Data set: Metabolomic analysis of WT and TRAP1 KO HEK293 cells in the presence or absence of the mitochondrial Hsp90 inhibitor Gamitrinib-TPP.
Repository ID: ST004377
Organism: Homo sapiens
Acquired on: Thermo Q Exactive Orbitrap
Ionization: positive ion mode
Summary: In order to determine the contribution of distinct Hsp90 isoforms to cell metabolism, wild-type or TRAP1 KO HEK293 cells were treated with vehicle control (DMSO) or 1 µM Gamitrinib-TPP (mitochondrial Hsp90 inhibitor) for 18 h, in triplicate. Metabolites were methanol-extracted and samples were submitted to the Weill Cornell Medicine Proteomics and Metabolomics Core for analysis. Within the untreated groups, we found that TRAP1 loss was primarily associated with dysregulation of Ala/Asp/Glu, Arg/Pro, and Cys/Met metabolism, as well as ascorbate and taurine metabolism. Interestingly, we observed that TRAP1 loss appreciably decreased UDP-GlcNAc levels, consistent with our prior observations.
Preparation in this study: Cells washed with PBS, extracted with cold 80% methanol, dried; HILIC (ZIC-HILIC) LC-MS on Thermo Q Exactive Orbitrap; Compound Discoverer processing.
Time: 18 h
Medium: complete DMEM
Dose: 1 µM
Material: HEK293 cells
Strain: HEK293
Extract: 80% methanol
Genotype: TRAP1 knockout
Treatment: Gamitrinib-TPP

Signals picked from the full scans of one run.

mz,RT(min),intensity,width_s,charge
516.820,13.20,1.4e4,21,-
212.149,13.20,1.3e4,39,-
290.063,13.20,1.3e4,10,-
127.075,13.23,1.4e4,115,-
389.117,13.23,1.3e4,8,-
313.029,13.25,4.0e4,18,-
114.095,13.25,1.4e4,22,-
427.095,13.25,1.4e4,9,-
519.851,13.25,1.3e4,14,-
134.060,13.25,1.3e4,36,-
240.925,13.27,2.0e5,53,-
482.806,13.27,3.8e4,40,-
416.872,13.27,3.7e4,47,-
303.047,13.27,3.1e4,31,-
282.924,13.27,2.8e4,51,-
520.791,13.27,2.7e4,39,-
584.798,13.27,2.2e4,30,-
724.730,13.27,2.1e4,31,-
299.951,13.27,1.8e4,38,-
720.716,13.27,1.7e4,31,-
199.948,13.27,1.5e4,20,-
153.091,13.27,1.3e4,105,-
576.812,13.27,1.3e4,22,-
292.102,13.29,9.0e4,14,-
500.023,13.29,4.8e4,13,-
304.906,13.29,3.9e4,30,-
622.782,13.29,3.5e4,31,-
396.832,13.29,3.0e4,22,-
265.056,13.29,2.1e4,25,-
316.894,13.29,1.3e4,23,-
332.095,13.31,4.1e4,12,-
504.831,13.31,2.7e4,22,-
520.834,13.31,2.2e4,34,-
88.039,13.31,2.0e4,17,-
618.768,13.31,1.7e4,33,-
482.997,13.31,1.7e4,9,-
190.071,13.31,1.6e4,41,-
556.838,13.31,1.6e4,23,-
184.133,13.31,1.4e4,27,-
482.849,13.31,1.4e4,20,-
205.155,13.31,1.3e4,22,-
207.998,13.33,7.0e4,16,-
360.883,13.33,6.1e4,30,-
418.843,13.33,5.7e4,34,-
458.861,13.33,4.5e4,23,-
374.850,13.33,2.4e4,48,-
376.858,13.33,1.5e4,25,-
516.791,13.33,1.2e4,8,-
380.858,13.36,2.0e5,27,-
478.835,13.36,9.0e4,29,-
500.817,13.36,4.9e4,20,-
564.798,13.36,2.9e4,20,-
644.764,13.36,2.5e4,22,-
462.850,13.36,2.2e4,23,-
440.868,13.36,1.5e4,12,-
538.801,13.36,1.4e4,16,-
296.097,13.36,1.4e4,10,-
524.805,13.36,1.4e4,18,-
231.143,13.36,1.4e4,108,-
383.130,13.38,2.0e4,13,-
542.816,13.38,1.8e4,22,-
159.076,13.38,1.5e4,185,-
229.980,13.38,1.5e4,9,-
278.910,13.40,4.3e4,31,-
278.881,13.40,4.2e4,30,-
402.840,13.40,3.2e4,18,-
410.140,13.40,2.6e4,14,-
440.825,13.40,2.5e4,20,-
338.876,13.40,1.8e4,23,-
353.119,13.42,9.5e4,14,1
382.883,13.42,1.6e4,16,-
480.843,13.42,1.6e4,17,-
406.854,13.42,1.3e4,12,-
316.865,13.42,1.3e4,8,-
460.837,13.42,1.3e4,14,-
323.091,13.44,6.5e4,17,-
375.101,13.44,1.7e4,13,-
484.832,13.44,1.6e4,14,-
333.058,13.46,2.1e4,22,-
351.068,13.46,1.6e4,18,-
96.064,13.51,1.5e4,49,-
284.022,13.51,1.4e4,10,-
183.102,13.51,1.3e4,23,-
589.044,13.53,9.5e4,17,1
611.026,13.53,2.8e4,18,-
665.038,13.53,1.7e4,14,-
184.133,13.53,1.3e4,9,-
218.984,13.55,3.2e4,27,-
643.926,13.55,2.4e4,19,-
364.065,13.55,2.1e4,17,-
845.895,13.55,1.7e4,21,-
149.023,13.55,1.6e4,63,-
793.891,13.55,1.5e4,22,-
135.066,13.55,1.5e4,14,-
275.258,13.55,1.3e4,11,-
238.180,13.55,1.3e4,262,-
127.039,13.57,8.4e4,17,-
199.181,13.57,5.4e4,28,-
747.912,13.57,5.0e4,22,-
669.918,13.57,3.8e4,27,-
402.978,13.57,3.0e4,20,-
647.936,13.57,3.0e4,23,-
318.040,13.57,2.6e4,14,-
567.061,13.57,2.4e4,13,-
226.180,13.57,2.1e4,58,-
279.005,13.57,2.1e4,39,-
305.001,13.57,2.0e4,18,-
158.012,13.57,1.9e4,22,-
186.185,13.57,1.9e4,389,-
823.908,13.57,1.8e4,21,-
153.102,13.57,1.8e4,414,-
366.096,13.57,1.6e4,9,-
260.053,13.57,1.4e4,13,-
174.128,13.57,1.3e4,19,-
283.019,13.59,1.6e5,18,-
243.026,13.59,1.3e5,17,-
605.980,13.59,1.2e5,19,-
567.970,13.59,5.5e4,19,-
530.972,13.59,4.3e4,11,-
200.023,13.59,3.6e4,24,-
284.053,13.59,3.1e4,14,-
790.014,13.59,3.1e4,14,-
538.083,13.59,2.4e4,10,-
266.042,13.59,2.3e4,13,-
631.020,13.59,2.0e4,14,-
240.065,13.59,2.0e4,17,-
608.004,13.59,1.9e4,11,-
262.050,13.59,1.7e4,11,-
230.231,13.59,1.4e4,169,-
552.971,13.59,1.4e4,19,-
310.096,13.59,1.4e4,74,-
157.122,13.59,1.3e4,21,-
354.285,13.59,1.3e4,136,-
225.016,13.61,1.3e5,15,-
627.947,13.61,1.3e5,18,1
206.077,13.61,1.1e5,30,-
725.925,13.61,7.1e4,19,1
140.002,13.61,6.2e4,19,-
531.970,13.61,4.4e4,17,-
768.032,13.61,4.2e4,11,-
207.005,13.61,3.8e4,14,-
258.110,13.61,3.6e4,31,-
392.287,13.61,3.0e4,432,-
178.123,13.61,2.9e4,432,-
703.956,13.61,2.4e4,18,-
218.034,13.61,1.7e4,13,-
139.018,13.61,1.5e4,15,-
200.128,13.61,1.5e4,385,-
348.070,13.61,1.5e4,14,-
185.021,13.61,1.5e4,17,-
214.099,13.61,1.4e4,13,-
161.092,13.61,1.3e4,77,-
125.096,13.61,1.3e4,44,-
212.106,13.61,1.3e4,8,-
199.039,13.63,1.0e5,18,-
545.959,13.63,7.6e4,21,-
649.945,13.63,7.0e4,24,-
586.976,13.63,5.4e4,14,-
589.009,13.63,3.8e4,15,-
184.108,13.63,1.7e4,116,-
684.953,13.63,1.4e4,10,-
691.900,13.63,1.3e4,21,-
241.049,13.66,1.4e5,22,1
546.999,13.66,8.1e4,17,1
589.992,13.66,4.2e4,18,-
183.062,13.66,3.5e4,27,-
167.048,13.66,3.4e4,27,-
741.904,13.66,3.0e4,19,-
260.011,13.66,2.8e4,19,-
400.244,13.66,2.1e4,45,-
166.051,13.66,2.0e4,106,-
763.885,13.66,1.9e4,21,-
767.894,13.66,1.8e4,24,-
224.128,13.66,1.7e4,388,-
222.005,13.66,1.6e4,32,-
272.185,13.66,1.6e4,61,-
912.005,13.66,1.5e4,14,-
606.983,13.66,1.5e4,14,-
150.055,13.66,1.4e4,8,-
230.175,13.66,1.4e4,141,-
174.149,13.66,1.3e4,36,-
713.924,13.66,1.3e4,15,-
298.993,13.66,1.3e4,10,-
137.071,13.68,5.0e4,444,-
175.144,13.68,4.3e4,24,-
665.912,13.68,1.9e4,22,-
507.972,13.70,4.5e4,17,-
567.940,13.70,1.9e4,24,-
208.075,13.70,1.8e4,31,-
842.906,13.70,1.5e4,18,-
749.901,13.70,1.3e4,18,-
551.969,13.72,1.1e5,24,-
589.952,13.72,3.6e4,26,-
359.085,13.72,2.7e4,18,-
137.059,13.72,2.0e4,36,-
769.897,13.72,2.0e4,26,-
152.107,13.72,1.3e4,18,-
137.065,13.74,6.0e4,35,-
141.091,13.74,2.2e4,431,-
291.118,13.74,1.8e4,34,-
